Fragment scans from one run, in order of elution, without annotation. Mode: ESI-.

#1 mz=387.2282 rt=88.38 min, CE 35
mz|Abund
191.0861|6
207.0328|18
261.2297|11
274.3122|7
290.3477|12
315.1945|15
316.2467|23
328.3112|5
331.4058|8
341.1360|100
344.4241|26
369.2648|29
370.4246|9
371.4534|29

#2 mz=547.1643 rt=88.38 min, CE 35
mz|Abund
291.2524|15
325.2351|23
369.1967|14
377.4647|17
417.4650|24
472.8489|17
497.4264|25
500.6886|35
501.4958|17
503.1867|43
515.3226|100
517.1444|32
519.3841|14
529.1190|76

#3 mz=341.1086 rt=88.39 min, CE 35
mz|Abund
112.9633|15
142.8578|14
160.9959|12
178.9946|77
199.1235|12
207.0868|11
208.1708|9
269.1133|10
296.3346|9
297.2957|20
322.2289|26
323.2918|100
324.2080|22
325.3453|30

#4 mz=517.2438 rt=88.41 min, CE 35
mz|Abund
247.2424|16
273.1411|27
379.1617|30
432.7509|16
454.8052|23
457.4536|21
461.0511|36
463.4326|100
473.3586|57
475.5734|16
484.1218|16
489.4700|26
490.2893|35
499.4639|33

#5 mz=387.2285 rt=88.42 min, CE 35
mz|Abund
125.0070|7
191.0936|9
207.1517|17
261.2011|13
274.2540|20
290.2379|18
315.2324|14
316.3091|33
331.2647|11
341.2365|100
343.3529|12
344.3997|24
369.3596|36
371.3486|43

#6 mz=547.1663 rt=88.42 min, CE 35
mz|Abund
207.1500|18
252.9589|26
285.3256|32
310.3210|30
351.4334|19
383.4149|40
420.7344|31
471.2550|26
497.1268|18
503.4449|73
514.0701|25
515.1934|100
517.4779|18
529.3906|41

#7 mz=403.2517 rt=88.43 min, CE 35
mz|Abund
208.8571|6
223.0855|3
242.9089|6
293.2948|3
303.2563|3
311.9530|5
330.3989|6
339.2611|60
341.3867|5
357.1934|67
359.1658|27
375.2394|8
385.2936|100
387.3813|34

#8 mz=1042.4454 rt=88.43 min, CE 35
mz|Abund
488.4233|19
542.3571|43
685.9303|23
712.2729|33
784.1471|90
800.0715|16
894.8555|58
938.3973|14
943.8135|45
973.1180|26
997.7632|100
998.6318|47
1023.8401|22
1024.6406|21

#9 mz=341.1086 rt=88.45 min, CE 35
mz|Abund
113.0362|11
118.9364|13
130.9646|7
143.0647|12
161.0255|13
179.0500|79
198.9417|11
255.2178|6
257.0943|9
281.2860|7
295.0499|13
297.2637|39
323.2975|100
324.1094|10

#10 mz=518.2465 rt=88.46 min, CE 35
mz|Abund
151.8405|5
302.8008|8
330.0568|8
354.2883|27
430.2604|14
456.2937|16
471.9960|6
473.9949|12
475.3885|23
482.2679|5
489.4813|12
500.4089|33
501.4212|100
503.6160|19

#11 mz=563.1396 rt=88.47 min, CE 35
mz|Abund
269.1581|100
311.0914|5
391.4205|4
431.2636|16
544.9236|4

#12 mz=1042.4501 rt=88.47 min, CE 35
mz|Abund
523.8113|8
524.4222|31
540.4477|16
701.9491|15
732.5919|8
784.2993|100
800.5529|17
846.3013|8
871.8053|13
882.5625|8
924.7704|16
999.2053|8
1015.4528|26
1031.9030|21

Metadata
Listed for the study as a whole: Petroselinum crispum, blank sample
MS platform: LTQ-FT (Thermo Fisher Scientific)
Run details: treatment: cultivation shelf grown, 34S labeled; cultivar: Paramount; organism: Petroselinum crispum; tissue: root
Study: LC-MS analysis of parsley
